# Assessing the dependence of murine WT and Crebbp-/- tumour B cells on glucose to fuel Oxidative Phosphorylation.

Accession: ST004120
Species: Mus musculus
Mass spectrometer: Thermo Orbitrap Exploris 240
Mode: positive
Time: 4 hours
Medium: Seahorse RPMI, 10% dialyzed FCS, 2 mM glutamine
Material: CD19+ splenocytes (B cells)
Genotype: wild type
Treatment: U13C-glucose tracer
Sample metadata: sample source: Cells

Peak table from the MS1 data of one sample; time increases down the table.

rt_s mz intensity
999 407.193 1.4e5
999 206.102 4.4e4
1000 90.055 5.1e4
1000 292.643 4.7e4
1000 578.274 4.5e4
1000 709.935 4.5e4
1001 212.051 4.9e4
1003 398.187 4.7e4
1005 212.089 2.9e5
1005 503.230 1.1e5
1005 212.137 5.6e4
1005 212.113 4.3e4
1008 190.107 1.9e5
1010 128.082 1.0e5
1012 175.133 4.7e4
1012 195.983 4.7e4
1012 608.774 4.3e4
1013 132.075 4.0e4
1014 398.182 3.9e4
1015 600.284 4.4e5
1015 511.733 3.8e5
1015 374.904 1.1e5
1016 445.165 8.3e5
1016 406.691 6.1e5
1016 502.728 2.3e5
1018 118.086 6.5e5
1018 194.102 6.6e4
1018 130.086 4.5e4
1019 397.184 6.0e5
1019 297.960 7.2e4
1019 136.950 5.0e4
1020 97.991 3.0e5
1020 236.081 4.2e4
1021 709.935 5.2e4
1023 139.018 1.7e5
1023 252.049 5.7e4
1025 212.088 3.5e5
1026 407.187 7.4e4
1027 616.288 3.9e4
1028 512.235 1.6e5
1028 446.169 1.4e5
1032 102.055 2.6e5
1032 447.161 8.2e4
1033 125.038 4.5e4
1034 95.061 6.9e5
1034 604.255 4.2e4
1034 264.150 4.0e4
1035 112.087 9.6e5
1035 212.114 4.3e4
1037 212.051 6.1e4
1037 212.107 5.7e4
1038 656.253 2.6e5
1039 256.984 5.8e4
1039 217.950 4.9e4
1040 601.288 1.1e5
1040 608.272 5.7e4
1040 195.983 4.1e4
1040 288.144 3.9e4
1041 139.018 1.7e5
1041 212.138 6.8e4
1042 583.277 8.8e4
1043 97.991 3.1e5
1043 137.984 5.6e4
1043 375.938 4.9e4
1044 378.901 4.7e4
1045 118.086 6.0e5
1045 657.256 7.3e4
1045 257.153 5.5e4
1046 397.686 2.2e5
1046 195.088 1.2e5
1047 315.159 2.3e5
1048 212.088 4.1e5
1048 100.074 5.5e4
1048 146.081 4.7e4
1049 450.011 5.0e4
1050 155.990 5.2e4
1050 407.187 5.1e4
1051 186.124 2.4e5
1051 203.007 5.1e4
1051 476.196 3.9e4
1052 101.079 3.7e5
1052 425.179 5.6e4
1052 175.133 4.9e4
1052 174.112 4.2e4
1053 102.055 2.7e5
1053 143.040 6.6e4
1054 212.099 8.2e5
1055 424.187 9.4e4
1055 252.049 5.6e4
1055 709.935 5.1e4
1056 215.103 6.1e4
1056 179.990 4.3e4
1058 212.077 4.7e4
1059 214.102 1.1e5
1059 235.077 4.0e4
1060 112.087 9.6e5
1060 196.080 8.5e4
1060 311.945 5.1e4
1061 198.001 1.0e5
1061 98.071 7.2e4
1062 212.080 7.7e4
1062 126.055 5.7e4
1062 270.148 5.0e4
1063 212.089 4.1e5
1063 190.107 2.2e5
1065 196.967 4.8e4
1066 118.086 6.2e5
1066 423.183 5.4e5
1066 382.201 1.7e5
1066 212.084 1.0e5
1066 188.092 4.5e4
1066 174.947 3.9e4
1068 100.074 5.5e4
1068 175.133 5.0e4
1068 218.984 4.5e4
1069 174.001 8.0e4
1070 351.938 1.2e5
1070 242.158 5.5e4
1071 212.102 4.6e5
1072 212.089 3.8e5
1072 96.957 1.3e5
1072 274.994 7.2e4
1072 323.175 5.3e4
1072 144.066 4.7e4
1074 212.109 6.1e4
1074 301.648 5.5e4
1075 112.087 8.6e5
1076 102.055 2.8e5
1077 346.982 7.0e4
1078 118.086 6.1e5
1078 212.081 7.8e4
1079 273.960 1.3e5
1079 585.991 4.1e4
1080 197.017 1.1e5
1081 112.087 8.1e5
1081 168.096 9.8e4
1081 212.052 8.7e4
1082 212.088 4.0e5
1082 254.064 4.8e4
1083 215.094 2.2e5
1083 271.144 1.5e5
1083 212.072 5.4e4
1083 212.113 5.4e4
1084 120.066 6.7e4
1085 123.040 2.3e5
1085 274.944 7.9e4
1085 257.968 5.2e4
1085 172.097 4.6e4
1086 213.092 1.6e5
1087 102.055 3.1e5
1088 212.107 1.2e5
1088 175.133 6.3e4
1088 103.087 5.3e4
1088 407.187 4.4e4
1090 194.118 9.7e5
1090 112.087 7.9e5
1091 82.014 3.9e4
1092 219.971 5.4e4
1093 112.087 8.3e5
1093 213.095 4.7e5
1093 215.094 2.1e5
1093 125.071 5.0e4
1095 97.991 3.4e5
1095 212.137 8.7e4
1097 291.640 8.9e5
1097 244.118 3.9e4
1098 212.075 6.4e4
1098 212.115 4.7e4
1099 343.165 1.4e5
1099 126.055 6.3e4
1100 112.087 8.2e5
1101 119.040 1.2e5
1101 212.112 6.0e4
1102 212.089 4.3e5
1102 100.074 5.5e4
1104 212.089 4.0e5
1104 198.124 7.8e4
1106 186.124 2.6e5
1106 256.166 7.5e4
1107 239.139 7.3e5
1107 118.086 5.6e5
1107 162.076 7.7e4
1107 142.086 4.7e4
1108 102.055 2.9e5
1108 212.053 7.3e4
1108 186.107 4.3e4
1109 212.089 3.3e5
1109 123.055 6.1e4
1109 77.070 5.6e4
1110 112.087 7.5e5
1110 233.968 1.0e5
1110 399.182 4.2e4
1110 108.081 3.8e4
1111 175.133 5.3e4
1112 229.155 4.9e4
1113 476.197 4.2e4
1116 122.006 8.1e4
1117 212.137 7.5e4
1118 100.073 5.4e4
1119 250.994 6.8e4
